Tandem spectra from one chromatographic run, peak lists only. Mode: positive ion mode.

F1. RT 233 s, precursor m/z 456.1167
intermediate (5-20%):
151.104 / 155.064 / 159.120 / 164.084 / 189.112 / 205.112 / 215.098 / 217.123 / 221.136 / 277.963 / 281.191 / 312.371 / 426.260
dominant (above 20% of base peak):
121.069 / 147.082 / 153.075 / 160.090 / 176.087 / 179.105 / 191.105 / 192.093 / 193.121 / 202.985 / 203.143 / 220.131 / 234.993 / 244.923 / 278.167

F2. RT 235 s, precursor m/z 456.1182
dominant (above 20% of base peak):
95.049 / 119.050 / 125.142 / 130.167 / 133.061 / 145.100 / 149.139 / 157.008 / 162.083 / 165.098 / 169.103 / 173.133 / 176.084 / 179.106 / 185.135 / 191.110 / 192.110 / 193.126 / 220.132 / 221.146 / 235.136 / 278.129 / 278.173 / 279.183 / 318.841 / 379.842 / 410.268 / 454.255

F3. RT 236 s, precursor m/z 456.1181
dominant (above 20% of base peak):
109.094 / 125.057 / 144.059 / 160.090 / 161.089 / 163.109 / 165.093 / 179.097 / 188.107 / 191.088 / 191.107 / 199.116 / 200.114 / 203.147 / 204.144 / 205.104 / 205.129 / 220.132 / 222.140 / 231.137 / 246.171 / 246.845 / 250.149 / 267.072 / 278.171 / 370.382 / 408.219 / 453.828

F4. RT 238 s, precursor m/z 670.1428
intermediate (5-20%):
668.396
dominant (above 20% of base peak):
129.987 / 133.087 / 158.964 / 232.923 / 323.102 / 360.082 / 419.788 / 424.089 / 503.008 / 535.135 / 633.104 / 668.355

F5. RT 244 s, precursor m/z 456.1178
intermediate (5-20%):
99.028 / 105.070 / 121.068 / 137.061 / 142.879 / 147.076 / 162.827 / 165.091 / 175.077 / 177.089 / 185.091 / 185.131 / 189.110 / 192.111 / 206.119 / 207.128 / 218.122 / 221.139 / 279.175
dominant (above 20% of base peak):
160.085 / 178.096 / 179.106 / 191.106 / 193.122 / 203.145 / 220.133 / 249.147 / 278.176

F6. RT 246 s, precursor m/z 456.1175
intermediate (5-20%):
128.138 / 159.079 / 160.068 / 160.088 / 161.079 / 164.082 / 177.088 / 260.163
dominant (above 20% of base peak):
133.064 / 158.110 / 163.075 / 165.085 / 176.084 / 178.095 / 179.105 / 190.083 / 191.106 / 192.107 / 193.120 / 203.144 / 208.136 / 214.163 / 220.134 / 221.136 / 231.132 / 278.177 / 279.179 / 454.261

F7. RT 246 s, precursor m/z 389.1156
intermediate (5-20%):
242.973
dominant (above 20% of base peak):
104.945 / 131.885 / 147.111 / 183.983 / 219.010 / 224.997 / 226.978 / 322.916 / 386.977

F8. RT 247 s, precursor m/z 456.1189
intermediate (5-20%):
124.048 / 147.054 / 149.057 / 158.069 / 161.060 / 163.072 / 164.085 / 174.092 / 194.125 / 205.110 / 212.137 / 218.117 / 231.135 / 279.180
dominant (above 20% of base peak):
121.069 / 160.087 / 161.130 / 162.089 / 165.090 / 176.083 / 179.105 / 188.108 / 191.107 / 193.119 / 203.142 / 207.126 / 220.134 / 278.174

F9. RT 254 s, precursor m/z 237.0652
minor (below 5%):
215.060
intermediate (5-20%):
133.097 / 219.089
dominant (above 20% of base peak):
97.066 / 107.060 / 139.919 / 143.084 / 151.112 / 155.111 / 207.089 / 234.947

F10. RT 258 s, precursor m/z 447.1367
intermediate (5-20%):
331.217
dominant (above 20% of base peak):
110.977 / 193.052 / 194.052 / 203.093 / 206.119 / 220.001 / 242.934 / 249.964 / 267.066 / 268.893 / 285.099 / 292.142 / 294.966 / 295.821 / 304.090 / 321.220 / 347.702 / 373.985 / 392.995 / 439.854 / 441.374 / 445.354

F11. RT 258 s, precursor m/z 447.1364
intermediate (5-20%):
292.711 / 344.784
dominant (above 20% of base peak):
148.976 / 158.987 / 194.876 / 202.971 / 245.095 / 266.845 / 296.890 / 310.811 / 310.994 / 311.040 / 311.092 / 320.960 / 330.001 / 391.182 / 428.858 / 439.082

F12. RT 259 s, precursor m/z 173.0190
intermediate (5-20%):
136.643
dominant (above 20% of base peak):
142.069 / 155.091

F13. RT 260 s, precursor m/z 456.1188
intermediate (5-20%):
119.086 / 121.065 / 131.086 / 143.084 / 147.081 / 153.052 / 158.093 / 159.080 / 161.092 / 178.097 / 179.106 / 185.131 / 188.108 / 189.115 / 190.090 / 192.110 / 203.142 / 218.118 / 231.138 / 249.148 / 279.176
dominant (above 20% of base peak):
160.089 / 165.090 / 176.083 / 191.107 / 193.121 / 220.132 / 278.174

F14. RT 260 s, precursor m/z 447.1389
intermediate (5-20%):
250.017
dominant (above 20% of base peak):
143.880 / 208.133 / 218.021 / 218.054 / 224.946 / 229.853 / 233.774 / 260.128 / 284.901 / 342.238 / 353.848 / 364.021 / 367.359 / 372.250 / 375.702 / 376.212 / 391.162 / 392.770 / 399.245

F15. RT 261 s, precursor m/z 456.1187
intermediate (5-20%):
119.086 / 121.065 / 131.086 / 145.067 / 159.119 / 161.135 / 164.081 / 165.091 / 176.082 / 178.098 / 179.106 / 185.134 / 188.108 / 189.089 / 189.116 / 190.090 / 192.107 / 203.143 / 221.138 / 249.146 / 250.147 / 260.165 / 279.179
dominant (above 20% of base peak):
160.087 / 191.106 / 193.121 / 220.133 / 278.175

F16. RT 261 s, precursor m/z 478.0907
intermediate (5-20%):
316.981 / 343.819 / 344.325 / 456.325
dominant (above 20% of base peak):
111.115 / 130.947 / 136.926 / 160.088 / 165.082 / 172.087 / 175.103 / 179.105 / 191.101 / 192.107 / 204.107 / 220.133 / 220.198 / 316.875 / 333.963 / 341.219 / 358.381 / 377.023 / 380.843 / 435.232 / 464.082 / 475.280

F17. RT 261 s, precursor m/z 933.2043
minor (below 5%):
133.981 / 289.139 / 301.160 / 321.780 / 430.936 / 466.960 / 478.487 / 479.458 / 481.256 / 482.278 / 507.760 / 671.762 / 744.839
intermediate (5-20%):
220.140 / 230.025 / 230.116 / 259.121 / 271.133 / 302.187 / 389.762 / 413.038 / 480.264 / 647.163 / 647.396 / 705.033 / 858.525
dominant (above 20% of base peak):
478.255 / 479.259

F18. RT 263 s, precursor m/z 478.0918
intermediate (5-20%):
115.052 / 131.084 / 146.073 / 149.032 / 151.109 / 156.951 / 160.081 / 161.099 / 165.090 / 177.092 / 188.084 / 191.112 / 203.107 / 204.098 / 220.098 / 221.050 / 221.140 / 230.116 / 257.126 / 260.115 / 268.727 / 273.133 / 292.860 / 300.155 / 325.102 / 337.315 / 395.330
dominant (above 20% of base peak):
220.132

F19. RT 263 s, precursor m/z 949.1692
intermediate (5-20%):
196.873 / 303.005 / 307.187 / 351.061 / 452.846 / 478.243 / 479.250 / 493.236 / 546.913 / 601.871 / 628.761 / 822.454 / 929.519
dominant (above 20% of base peak):
251.252 / 288.990 / 414.051 / 437.140 / 468.368 / 494.235 / 495.231 / 496.224 / 516.860 / 538.826 / 627.758 / 694.116 / 707.213 / 711.491 / 714.429

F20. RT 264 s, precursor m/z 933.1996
intermediate (5-20%):
133.122 / 133.982 / 157.802 / 220.125 / 227.143 / 241.120 / 287.187 / 291.806 / 300.160 / 307.920 / 324.894 / 337.107 / 337.768 / 358.167 / 408.095 / 410.668 / 418.790 / 437.125 / 476.227 / 479.150 / 480.262 / 496.278 / 656.070 / 675.006 / 719.081 / 764.765
dominant (above 20% of base peak):
478.258 / 479.265

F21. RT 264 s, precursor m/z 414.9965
intermediate (5-20%):
116.057 / 146.065 / 155.052 / 189.058 / 201.052 / 219.066 / 247.057 / 267.060 / 279.065 / 283.056 / 283.097 / 291.068 / 293.068 / 306.096 / 307.092
dominant (above 20% of base peak):
115.054 / 117.069 / 133.068 / 135.042 / 143.045 / 145.066 / 173.065 / 175.079 / 185.060 / 188.047 / 203.071 / 229.052 / 282.090

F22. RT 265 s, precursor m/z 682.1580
dominant (above 20% of base peak):
192.113 / 206.119 / 220.125 / 220.231 / 227.126 / 229.136 / 260.867 / 267.199 / 309.896 / 346.971 / 350.916 / 355.168 / 391.151 / 398.101 / 412.808 / 414.837 / 431.189 / 438.986 / 473.252 / 478.242 / 478.275 / 488.180 / 492.106 / 514.226 / 534.041 / 569.730 / 610.731 / 620.563

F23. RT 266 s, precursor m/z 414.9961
intermediate (5-20%):
251.032
dominant (above 20% of base peak):
103.056 / 115.055 / 117.069 / 129.066 / 131.047 / 135.043 / 143.048 / 145.065 / 151.042 / 161.059 / 173.058 / 175.076 / 185.060 / 188.048 / 189.054 / 201.054 / 203.069 / 229.049 / 239.074 / 247.061 / 267.066 / 282.088 / 283.057 / 290.096 / 298.078 / 323.090 / 351.122

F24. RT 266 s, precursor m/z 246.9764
dominant (above 20% of base peak):
98.973 / 115.053 / 119.079 / 131.050 / 143.845 / 145.063 / 146.071 / 162.069 / 167.024 / 170.060 / 185.065 / 233.057

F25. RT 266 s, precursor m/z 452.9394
dominant (above 20% of base peak):
115.056 / 160.087 / 164.084 / 165.094 / 176.079 / 178.111 / 179.107 / 181.084 / 185.133 / 188.106 / 190.089 / 191.101 / 192.101 / 193.125 / 203.095 / 205.106 / 205.934 / 206.115 / 206.834 / 218.118 / 219.119 / 220.130 / 228.796 / 232.104 / 278.175 / 320.945 / 391.363 / 400.189

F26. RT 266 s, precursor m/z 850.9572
intermediate (5-20%):
320.871 / 379.117 / 397.181 / 398.840 / 411.403 / 414.853 / 419.125 / 435.881 / 439.117 / 461.194 / 510.824 / 537.404 / 568.747 / 680.607 / 757.074
dominant (above 20% of base peak):
294.867 / 297.923 / 304.962 / 312.100 / 435.182 / 437.116 / 438.117 / 518.500 / 558.823 / 602.707 / 608.864 / 616.702 / 809.006

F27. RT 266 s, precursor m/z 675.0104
intermediate (5-20%):
260.314 / 265.877 / 324.836 / 445.368 / 463.235 / 480.812 / 584.860 / 605.186 / 625.029
dominant (above 20% of base peak):
126.101 / 133.984 / 235.965 / 239.297 / 241.086 / 261.113 / 261.146 / 262.110 / 302.904 / 326.845 / 330.869 / 334.019 / 363.103 / 386.798 / 429.794 / 437.133 / 444.176 / 453.105 / 475.138

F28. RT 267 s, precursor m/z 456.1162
intermediate (5-20%):
95.090 / 141.046 / 157.098 / 160.087 / 162.096 / 169.090 / 171.120 / 175.078 / 178.093 / 189.119 / 193.122 / 203.147 / 204.092 / 205.107 / 207.122 / 217.942 / 261.089 / 346.082 / 352.139 / 402.981
dominant (above 20% of base peak):
165.089 / 189.093 / 202.092 / 206.118 / 218.115 / 220.133 / 278.175 / 454.259

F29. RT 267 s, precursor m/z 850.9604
intermediate (5-20%):
236.959 / 289.082 / 338.010 / 367.123 / 378.807 / 415.482 / 433.300 / 439.129 / 441.290 / 490.831 / 531.115 / 603.713 / 609.433 / 628.696 / 658.995 / 713.036 / 714.903 / 758.970 / 768.976 / 789.224 / 808.015 / 832.812
dominant (above 20% of base peak):
203.051 / 246.858 / 419.442 / 436.974 / 437.126 / 438.130

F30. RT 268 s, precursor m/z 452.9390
dominant (above 20% of base peak):
101.978 / 105.002 / 159.110 / 160.086 / 165.091 / 178.791 / 185.140 / 188.117 / 190.082 / 193.124 / 204.107 / 205.115 / 206.122 / 218.120 / 219.208 / 220.136 / 227.119 / 228.098 / 244.142 / 280.238 / 298.174 / 304.073 / 318.976 / 340.150 / 346.082 / 359.158 / 394.243 / 436.229

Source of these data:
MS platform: maXis
Extract: methanol
Method: Bruker maXis qTOF, C18, positive ESI, data-dependent MS/MS
Run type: standard
Study: Pretwick Phytochemical Library (NIH)
Repository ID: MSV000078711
